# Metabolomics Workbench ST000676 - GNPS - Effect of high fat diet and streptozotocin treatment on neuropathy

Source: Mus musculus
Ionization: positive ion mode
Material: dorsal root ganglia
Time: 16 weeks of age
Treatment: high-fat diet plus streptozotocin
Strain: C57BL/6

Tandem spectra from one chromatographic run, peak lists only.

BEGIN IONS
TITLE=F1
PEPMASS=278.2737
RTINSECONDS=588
205.087 18
158.012 30
149.023 100
121.029 5
98.976 8
END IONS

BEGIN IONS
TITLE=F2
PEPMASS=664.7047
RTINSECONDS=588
664.700 100
647.654 19
647.539 4
646.614 6
629.646 12
629.523 8
611.630 7
608.392 64
607.374 7
606.650 50
577.609 4
552.327 55
551.326 12
496.266 50
495.283 6
495.261 18
440.204 10
439.197 7
384.132 4
340.363 4
284.295 8
59.063 5
END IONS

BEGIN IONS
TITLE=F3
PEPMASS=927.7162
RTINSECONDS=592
927.725 100
881.711 13
853.737 1
827.633 18
797.631 2
785.581 3
783.636 4
782.634 10
781.630 6
771.607 24
770.610 2
769.588 8
742.603 5
741.606 4
740.590 6
727.583 3
725.573 1
671.522 2
658.522 2
656.507 2
656.480 2
461.364 1
END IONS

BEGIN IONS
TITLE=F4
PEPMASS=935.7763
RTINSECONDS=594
935.773 100
891.670 2
850.692 37
59.062 3
END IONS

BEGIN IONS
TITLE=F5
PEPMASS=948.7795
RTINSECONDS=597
948.784 100
931.762 1
803.697 5
802.683 1
792.667 5
791.668 2
791.633 1
785.657 3
763.665 5
748.647 1
679.572 2
603.530 12
602.524 1
601.513 3
507.368 1
505.428 2
503.410 3
495.404 1
493.386 12
491.374 2
465.390 2
449.359 1
END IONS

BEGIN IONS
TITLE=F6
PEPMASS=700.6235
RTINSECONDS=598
700.622 58
683.596 100
413.307 23
143.016 13
END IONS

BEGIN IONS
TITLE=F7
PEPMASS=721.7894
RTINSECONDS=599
721.797 39
639.502 18
639.473 6
634.691 11
634.665 8
623.510 4
620.666 100
606.568 23
606.534 17
580.529 24
509.592 18
508.578 46
340.352 4
118.124 5
102.128 26
END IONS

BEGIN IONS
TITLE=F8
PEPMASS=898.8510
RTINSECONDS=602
895.897 4
881.745 100
863.737 11
603.523 34
602.520 32
601.507 97
600.504 91
599.497 60
598.489 32
597.485 10
508.581 24
263.235 4
END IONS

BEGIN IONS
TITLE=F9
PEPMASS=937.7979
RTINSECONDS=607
937.792 100
879.750 2
879.712 1
877.728 4
852.711 25
851.673 1
59.064 4
END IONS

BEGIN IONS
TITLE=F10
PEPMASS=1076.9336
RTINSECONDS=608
1076.935 79
1058.928 100
632.630 15
614.618 6
264.267 6
END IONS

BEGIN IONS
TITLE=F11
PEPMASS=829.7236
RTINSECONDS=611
829.718 100
811.714 8
811.674 5
631.613 2
601.533 2
601.489 1
575.507 3
575.478 1
573.483 22
551.592 15
551.504 6
550.598 4
549.496 2
549.475 1
547.478 1
547.447 1
499.463 2
313.267 2
261.223 3
243.209 2
184.073 1
END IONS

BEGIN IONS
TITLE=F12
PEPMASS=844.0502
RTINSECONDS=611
825.855 71
659.626 63
573.499 88
573.462 29
547.466 86
184.071 100
140.150 15
END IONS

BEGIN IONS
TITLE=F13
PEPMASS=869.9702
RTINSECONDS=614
855.758 20
601.535 17
601.514 68
599.526 51
598.493 34
574.468 33
573.502 17
573.482 100
184.081 19
END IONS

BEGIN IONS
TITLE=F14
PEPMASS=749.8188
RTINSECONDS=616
749.818 89
732.540 4
662.713 33
648.700 100
102.128 21
END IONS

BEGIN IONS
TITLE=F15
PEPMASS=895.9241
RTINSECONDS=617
878.774 37
860.716 63
836.612 31
830.676 26
830.640 47
827.720 60
827.697 20
827.664 31
808.585 20
623.497 27
609.862 27
597.484 18
592.834 31
591.815 48
575.494 30
551.504 100
88.114 64
END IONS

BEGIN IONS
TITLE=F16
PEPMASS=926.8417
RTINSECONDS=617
909.778 100
891.767 12
631.552 8
630.551 7
629.539 65
628.535 51
627.526 62
626.519 44
625.517 13
603.522 40
602.518 43
601.509 38
600.504 19
599.503 7
536.609 16
END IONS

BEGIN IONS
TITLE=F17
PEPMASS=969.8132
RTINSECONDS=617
910.766 8
903.733 20
881.759 5
827.687 10
822.747 5
689.617 7
667.533 8
603.537 6
601.508 5
89.118 10
89.072 8
88.113 100
END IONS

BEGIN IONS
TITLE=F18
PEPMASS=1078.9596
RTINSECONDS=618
1078.951 66
1060.944 100
632.630 12
614.619 5
264.266 6
END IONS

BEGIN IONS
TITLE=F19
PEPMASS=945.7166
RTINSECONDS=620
945.717 100
879.735 3
89.116 7
88.114 73
END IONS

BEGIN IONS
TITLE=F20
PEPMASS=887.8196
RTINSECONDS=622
870.756 53
852.749 7
616.541 5
614.527 6
604.530 5
603.540 5
602.522 60
601.517 27
600.504 41
599.497 19
592.537 17
591.534 10
590.519 100
589.515 41
588.503 67
587.497 39
576.501 5
574.487 4
536.608 9
263.238 4
END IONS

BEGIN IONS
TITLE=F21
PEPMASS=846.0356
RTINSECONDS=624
828.724 65
827.828 20
785.643 29
661.622 73
661.589 70
660.569 44
601.535 33
575.479 54
574.498 82
573.484 43
573.457 14
551.491 16
549.478 82
548.506 24
547.473 64
546.450 24
537.605 32
536.610 60
536.586 17
185.073 37
184.083 15
184.074 100
END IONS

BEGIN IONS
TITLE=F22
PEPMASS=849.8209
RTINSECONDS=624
604.535 7
578.518 21
577.516 10
576.503 100
575.500 56
552.504 43
551.500 24
550.488 22
549.484 13
END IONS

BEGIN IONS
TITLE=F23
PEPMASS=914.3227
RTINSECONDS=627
914.324 100
613.885 7
612.882 15
611.877 27
610.871 34
609.864 31
608.857 3
END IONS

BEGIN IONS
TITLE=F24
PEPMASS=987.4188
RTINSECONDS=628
987.422 100
905.754 55
88.113 10
END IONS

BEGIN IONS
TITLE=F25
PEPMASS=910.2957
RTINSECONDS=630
910.298 100
891.793 4
627.515 6
613.864 2
612.910 1
612.874 1
611.877 7
610.918 1
610.877 7
609.864 14
608.855 14
607.883 2
607.853 13
606.852 23
605.843 16
604.840 3
603.538 1
599.501 1
562.552 1
561.526 3
END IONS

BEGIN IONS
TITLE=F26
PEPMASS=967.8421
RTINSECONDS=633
967.835 100
931.756 12
909.768 5
907.772 4
907.736 4
885.787 3
883.774 2
882.754 49
866.804 2
603.538 4
59.064 4
END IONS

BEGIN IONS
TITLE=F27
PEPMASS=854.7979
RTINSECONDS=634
854.794 100
581.529 20
580.526 30
579.525 22
578.520 8
577.525 1
555.515 6
554.512 9
553.510 9
552.503 5
551.500 2
END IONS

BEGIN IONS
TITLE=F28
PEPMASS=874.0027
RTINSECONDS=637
870.956 6
856.753 27
856.723 17
838.746 8
689.656 9
689.633 15
688.626 19
603.534 12
602.519 47
601.519 46
600.499 58
599.505 23
578.533 7
577.516 30
576.503 100
575.501 78
574.489 46
573.515 6
573.488 25
185.076 6
184.071 53
END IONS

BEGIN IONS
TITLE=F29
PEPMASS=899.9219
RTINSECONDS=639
882.759 53
864.759 6
604.527 10
603.532 11
602.520 100
601.519 59
600.502 74
599.500 32
578.515 7
END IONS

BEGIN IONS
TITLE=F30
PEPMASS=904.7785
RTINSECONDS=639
901.924 4
887.794 22
631.555 5
630.550 4
607.554 39
606.551 37
605.538 100
604.534 94
603.527 71
602.520 43
601.516 14
END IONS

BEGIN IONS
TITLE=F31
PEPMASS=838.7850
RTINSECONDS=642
838.775 100
791.569 2
779.638 2
779.582 4
773.545 3
761.548 2
761.496 5
653.528 2
593.551 4
579.554 6
579.528 4
567.513 2
565.520 41
564.638 3
551.512 16
551.490 12
538.478 2
537.515 4
537.479 6
523.463 2
184.074 2
END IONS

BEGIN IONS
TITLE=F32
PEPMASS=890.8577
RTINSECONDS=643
873.789 6
617.549 30
605.548 15
603.533 68
593.547 17
591.532 100
589.517 28
577.517 23
575.502 10
END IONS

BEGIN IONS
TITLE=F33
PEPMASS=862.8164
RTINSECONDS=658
862.813 100
845.801 10
845.751 3
603.527 9
591.567 10
589.553 50
577.520 7
575.497 9
565.556 42
563.536 56
561.518 8
END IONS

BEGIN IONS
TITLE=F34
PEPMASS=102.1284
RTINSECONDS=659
102.128 100
74.098 6
60.084 32
60.047 58
58.067 11
END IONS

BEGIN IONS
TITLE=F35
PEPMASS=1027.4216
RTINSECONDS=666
1027.426 100
760.002 7
635.924 5
634.929 83
633.925 15
592.670 4
END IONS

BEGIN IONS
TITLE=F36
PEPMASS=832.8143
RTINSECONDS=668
832.810 100
815.816 2
815.784 3
774.842 2
647.597 2
589.595 2
587.575 2
561.557 18
559.544 35
535.545 39
533.530 9
END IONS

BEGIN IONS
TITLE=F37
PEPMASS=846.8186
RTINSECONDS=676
846.825 92
788.860 14
661.613 100
575.577 20
575.500 15
573.562 14
573.488 9
549.564 13
549.494 9
547.472 7
END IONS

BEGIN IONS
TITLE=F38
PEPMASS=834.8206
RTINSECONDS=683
834.825 100
817.809 2
774.527 2
747.488 10
649.516 3
591.623 2
591.589 3
577.592 5
575.588 2
563.575 36
561.559 37
535.541 22
533.550 2
533.527 4
519.505 2
505.506 2
END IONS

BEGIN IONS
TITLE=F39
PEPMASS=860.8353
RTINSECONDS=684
860.840 100
843.823 3
675.628 15
589.591 44
587.577 7
563.574 15
561.557 16
559.547 2
533.526 13
END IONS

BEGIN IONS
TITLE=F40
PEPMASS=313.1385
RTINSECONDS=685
313.143 59
296.188 10
263.234 10
227.999 8
226.999 5
205.083 27
149.023 100
91.056 69
END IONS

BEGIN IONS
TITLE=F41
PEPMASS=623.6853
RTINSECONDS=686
301.328 87
300.326 100
END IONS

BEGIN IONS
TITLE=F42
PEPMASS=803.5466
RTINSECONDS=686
803.540 51
757.828 5
413.267 100
END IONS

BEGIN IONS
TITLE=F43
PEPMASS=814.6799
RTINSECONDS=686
814.675 100
796.711 5
796.666 3
768.865 4
768.829 2
747.515 3
673.516 3
652.649 2
634.636 4
629.583 1
629.558 1
629.536 1
616.586 3
536.607 3
185.078 2
184.074 17
END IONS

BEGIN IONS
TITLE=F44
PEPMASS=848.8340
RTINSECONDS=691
848.823 100
831.827 1
663.617 5
603.542 1
591.603 3
589.596 3
577.590 31
577.520 6
575.573 6
575.503 16
551.499 4
549.556 4
549.487 6
547.538 1
533.528 7
519.511 4
END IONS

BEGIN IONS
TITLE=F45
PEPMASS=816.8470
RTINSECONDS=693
798.844 6
770.840 100
184.074 6
END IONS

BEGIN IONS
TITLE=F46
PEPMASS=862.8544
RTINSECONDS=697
862.856 100
845.834 2
603.602 3
591.604 47
589.591 22
577.591 4
575.577 4
563.575 15
561.559 4
547.546 3
535.542 7
533.527 13
519.514 3
END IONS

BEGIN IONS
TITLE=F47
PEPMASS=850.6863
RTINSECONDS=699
850.674 100
833.832 1
833.687 3
815.650 6
799.624 3
591.607 7
577.588 11
577.517 35
576.503 2
563.573 5
551.498 15
549.558 3
549.489 2
535.542 4
521.529 3
END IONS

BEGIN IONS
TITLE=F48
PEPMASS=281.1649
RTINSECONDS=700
281.163 26
207.090 15
206.088 8
151.028 100
150.026 78
149.023 56
END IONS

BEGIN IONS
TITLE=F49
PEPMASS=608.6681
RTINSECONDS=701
608.667 100
606.752 1
591.375 1
538.583 1
520.579 10
492.543 1
454.507 1
454.488 1
412.444 1
356.376 1
338.372 1
328.356 1
310.340 1
296.331 1
282.312 12
END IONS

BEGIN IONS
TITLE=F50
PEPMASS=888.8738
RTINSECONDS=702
888.868 100
871.930 2
871.835 2
830.888 4
801.585 2
801.509 3
703.665 15
617.624 30
603.608 2
603.534 2
591.620 5
591.599 2
589.588 15
589.540 2
587.586 1
561.572 4
561.549 5
559.540 5
547.546 2
533.557 2
533.522 5
503.478 2
END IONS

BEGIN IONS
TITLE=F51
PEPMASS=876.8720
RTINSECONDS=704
876.868 100
859.894 1
859.829 2
691.650 8
689.637 1
617.620 3
605.619 31
603.603 10
603.533 13
591.606 4
589.589 7
577.589 15
577.515 22
576.502 2
575.505 2
561.558 5
549.561 4
547.544 6
535.542 1
533.529 8
END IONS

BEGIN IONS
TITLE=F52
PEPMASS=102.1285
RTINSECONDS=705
102.128 100
74.098 6
60.083 30
60.047 78
58.068 11
END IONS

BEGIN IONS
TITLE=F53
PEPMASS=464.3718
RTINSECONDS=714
464.370 100
447.335 4
447.113 9
431.083 2
404.003 2
381.229 2
343.023 6
341.012 3
149.018 4
88.114 5
74.098 48
END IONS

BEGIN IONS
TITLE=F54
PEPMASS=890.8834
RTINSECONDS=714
890.888 100
873.877 2
631.634 2
619.636 19
617.623 12
605.623 4
603.604 5
591.605 29
589.589 3
575.576 3
563.575 3
561.559 14
549.563 1
547.546 7
535.541 3
533.530 4
END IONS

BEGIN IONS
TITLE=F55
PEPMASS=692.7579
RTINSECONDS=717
692.762 100
577.516 42
414.268 84
413.265 56
302.143 18
301.139 26
300.327 4
282.313 6
END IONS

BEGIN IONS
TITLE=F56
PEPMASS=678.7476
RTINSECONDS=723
678.745 89
356.388 100
END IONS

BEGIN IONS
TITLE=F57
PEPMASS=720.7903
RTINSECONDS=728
720.793 100
605.547 25
579.530 10
356.386 3
340.395 1
338.376 2
272.294 9
END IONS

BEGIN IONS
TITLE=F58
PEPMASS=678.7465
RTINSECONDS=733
678.747 87
356.388 100
END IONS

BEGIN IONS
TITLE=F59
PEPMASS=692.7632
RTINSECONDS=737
692.762 60
577.516 52
414.268 100
413.264 70
356.387 21
328.355 35
302.142 23
301.140 36
END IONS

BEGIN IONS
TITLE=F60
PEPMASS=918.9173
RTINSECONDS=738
918.917 100
901.911 2
901.875 1
831.580 7
647.666 11
645.668 1
645.640 2
633.651 2
631.645 2
619.635 24
613.887 2
591.601 3
589.587 10
577.591 1
575.574 16
563.574 2
561.558 16
547.532 2
533.526 3
END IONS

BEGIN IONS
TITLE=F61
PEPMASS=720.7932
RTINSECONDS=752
720.792 100
605.546 18
579.531 9
356.387 75
300.323 4
END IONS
